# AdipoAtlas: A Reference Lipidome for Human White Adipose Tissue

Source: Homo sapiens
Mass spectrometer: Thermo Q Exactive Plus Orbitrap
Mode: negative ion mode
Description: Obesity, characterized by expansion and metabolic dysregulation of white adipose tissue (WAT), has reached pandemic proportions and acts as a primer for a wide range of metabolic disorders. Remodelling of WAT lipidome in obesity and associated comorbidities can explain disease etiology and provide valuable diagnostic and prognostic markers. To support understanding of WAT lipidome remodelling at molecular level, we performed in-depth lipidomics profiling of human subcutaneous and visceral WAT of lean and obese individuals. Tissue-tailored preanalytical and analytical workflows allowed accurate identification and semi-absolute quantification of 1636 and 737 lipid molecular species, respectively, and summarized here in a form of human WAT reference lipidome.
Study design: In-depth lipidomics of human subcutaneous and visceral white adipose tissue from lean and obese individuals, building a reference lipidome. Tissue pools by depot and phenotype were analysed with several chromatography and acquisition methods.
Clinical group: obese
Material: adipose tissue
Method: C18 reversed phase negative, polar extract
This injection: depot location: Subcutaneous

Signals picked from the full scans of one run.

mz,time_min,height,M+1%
162.912,0.97,9.3e4,-
690.879,0.97,9.2e4,-
504.847,0.97,8.9e4,-
174.898,0.97,8.8e4,-
160.915,0.97,8.8e4,-
232.897,0.97,8.7e4,-
812.809,0.97,8.6e4,-
572.834,0.97,8.3e4,-
290.856,0.97,8.2e4,-
680.850,0.97,8.1e4,65
777.816,0.97,6.9e4,69
154.974,0.97,6.8e4,-
172.066,0.97,6.8e4,-
182.810,0.97,6.7e4,-
163.043,0.97,6.3e4,-
811.810,0.97,6.2e4,-
982.777,0.97,6.1e4,-
180.033,0.97,6.1e4,-
458.868,0.97,5.9e4,-
731.834,0.97,5.9e4,-
187.934,0.97,5.4e4,-
526.855,0.97,5.3e4,-
370.927,0.97,5.0e4,-
124.955,0.97,4.6e4,-
585.830,0.97,4.0e4,-
724.873,0.98,1.1e6,16
333.938,0.98,7.8e5,6
792.860,0.98,6.4e5,19
469.913,0.98,5.0e5,9
265.951,0.98,4.8e5,-
288.858,0.98,2.5e5,-
459.884,0.98,2.0e5,-
753.852,0.98,1.9e5,-
787.845,0.98,1.7e5,60
159.869,0.98,1.7e5,-
986.793,0.98,1.7e5,-
772.802,0.98,1.7e5,42
487.306,0.98,1.4e5,40
211.018,0.98,1.3e5,-
271.006,0.98,1.3e5,-
719.858,0.98,1.3e5,-
148.904,0.98,1.2e5,-
908.777,0.98,1.1e5,-
604.872,0.98,1.0e5,-
244.981,0.98,9.2e4,-
179.056,0.98,9.0e4,-
663.846,0.98,8.2e4,-
436.859,0.98,7.5e4,-
294.983,0.98,6.7e4,-
271.962,0.98,6.6e4,-
143.035,0.98,6.3e4,-
387.114,0.98,6.3e4,-
164.039,0.98,5.8e4,-
1046.748,0.98,5.7e4,-
313.881,0.98,5.4e4,-
365.888,0.98,5.1e4,-
322.893,0.98,4.8e4,-
1089.773,0.98,4.8e4,-
720.359,0.98,4.8e4,-
129.019,0.98,4.5e4,-
268.753,0.98,4.0e4,-
224.803,0.98,1.2e6,-
176.993,0.98,5.9e5,-
157.872,0.98,4.8e5,-
537.900,0.98,4.3e5,-
605.888,0.98,2.7e5,-
128.035,0.98,2.1e5,-
132.049,0.98,2.0e5,-
228.799,0.98,1.7e5,-
380.956,0.98,1.7e5,-
536.884,0.98,1.5e5,-
312.968,0.98,1.5e5,-
826.854,0.98,1.4e5,-
196.011,0.98,1.3e5,-
247.810,0.98,1.3e5,-
119.035,0.98,1.1e5,-
332.922,0.98,1.1e5,-
1064.809,0.98,1.1e5,-
816.825,0.98,1.1e5,-
269.965,0.98,1.0e5,-
103.976,0.98,1.0e5,-
220.908,0.98,9.7e4,-
316.739,0.98,9.6e4,-
163.088,0.98,9.5e4,-
124.991,0.98,9.3e4,-
248.003,0.98,9.1e4,-
516.930,0.98,9.0e4,-
988.790,0.98,8.9e4,-
140.968,0.98,8.9e4,-
976.764,0.98,8.8e4,-
190.842,0.98,8.1e4,-
845.803,0.98,7.3e4,-
110.976,0.98,7.0e4,-
920.803,0.98,7.0e4,-
1161.775,0.98,6.5e4,-
213.964,0.98,6.5e4,-
672.859,0.98,6.1e4,-
232.929,0.98,6.1e4,-
594.843,0.98,5.8e4,-
651.871,0.98,5.6e4,-
231.048,0.98,5.6e4,-
249.808,0.98,5.5e4,-
201.822,0.98,5.5e4,-
264.934,0.98,5.1e4,-
652.905,0.98,4.9e4,-
383.192,0.98,4.4e4,-
880.796,0.98,4.1e4,-
135.031,0.99,8.3e5,6
137.036,0.99,4.3e5,-
860.847,0.99,3.8e5,18
928.835,0.99,2.6e5,21
157.871,0.99,2.5e5,-
229.941,0.99,2.4e5,-
204.124,0.99,2.0e5,-
821.837,0.99,1.7e5,46
295.140,0.99,1.7e5,-
267.073,0.99,1.6e5,-
497.335,0.99,1.4e5,34
468.896,0.99,1.4e5,-
685.864,0.99,1.3e5,-
276.956,0.99,1.2e5,-
400.909,0.99,1.1e5,-
894.841,0.99,1.0e5,-
134.047,0.99,9.3e4,-
138.913,0.99,9.3e4,-
111.020,0.99,9.2e4,-
374.221,0.99,9.2e4,-
151.026,0.99,9.0e4,-
885.811,0.99,8.3e4,-
1021.784,0.99,7.7e4,-
957.813,0.99,7.7e4,63
196.023,0.99,7.6e4,-
741.862,0.99,7.6e4,-
890.327,0.99,7.3e4,94
418.933,0.99,6.9e4,-
302.939,0.99,6.4e4,-
168.989,0.99,6.3e4,-
212.882,0.99,6.2e4,-
187.061,0.99,6.1e4,-
148.980,0.99,5.8e4,-
234.934,0.99,5.5e4,-
155.035,0.99,5.1e4,-
178.880,0.99,4.1e4,-
226.995,1.00,3.1e5,-
203.019,1.00,1.9e5,-
210.884,1.00,1.4e5,-
855.833,1.00,1.2e5,59
251.114,1.00,1.1e5,-
197.043,1.00,1.0e5,-
1132.796,1.00,1.0e5,-
195.066,1.00,1.0e5,-
923.820,1.00,1.0e5,-
186.929,1.00,9.2e4,-
270.751,1.00,8.2e4,-
227.054,1.00,7.5e4,-
319.101,1.00,7.3e4,-
754.851,1.00,6.8e4,-
275.075,1.00,6.7e4,-
174.002,1.00,6.4e4,-
759.367,1.00,6.1e4,-
199.043,1.00,5.6e4,-
1098.802,1.00,5.0e4,-
830.334,1.00,4.2e4,-
207.087,1.01,1.4e5,-
169.051,1.01,8.0e4,-
179.057,1.01,7.8e4,-
339.166,1.01,7.8e4,-
987.793,1.01,7.3e4,-
817.823,1.01,6.7e4,-
309.057,1.01,5.6e4,-
953.799,1.01,5.2e4,-
1093.788,1.01,5.2e4,-
153.056,1.01,5.0e4,-
125.024,1.01,4.8e4,-
185.011,1.01,4.3e4,-
157.012,1.02,1.0e6,-
172.901,1.02,3.1e5,-
292.987,1.02,2.2e5,-
360.974,1.02,2.1e5,-
224.999,1.02,1.6e5,-
428.961,1.02,1.5e5,-
889.826,1.02,1.4e5,50
384.250,1.02,1.4e5,-
141.895,1.02,1.2e5,-
215.054,1.02,1.1e5,-
1025.800,1.02,8.3e4,-
164.072,1.02,8.3e4,-
232.057,1.02,8.3e4,-
141.894,1.02,7.8e4,-
254.917,1.02,7.3e4,-
350.945,1.02,7.0e4,-
446.092,1.02,6.7e4,-
219.087,1.02,5.6e4,-
991.807,1.02,5.4e4,-
191.930,1.02,4.4e4,-
758.866,1.03,1.5e5,-
146.983,1.03,1.2e5,-
174.899,1.03,1.2e5,-
171.027,1.03,1.0e5,-
163.061,1.03,1.0e5,-
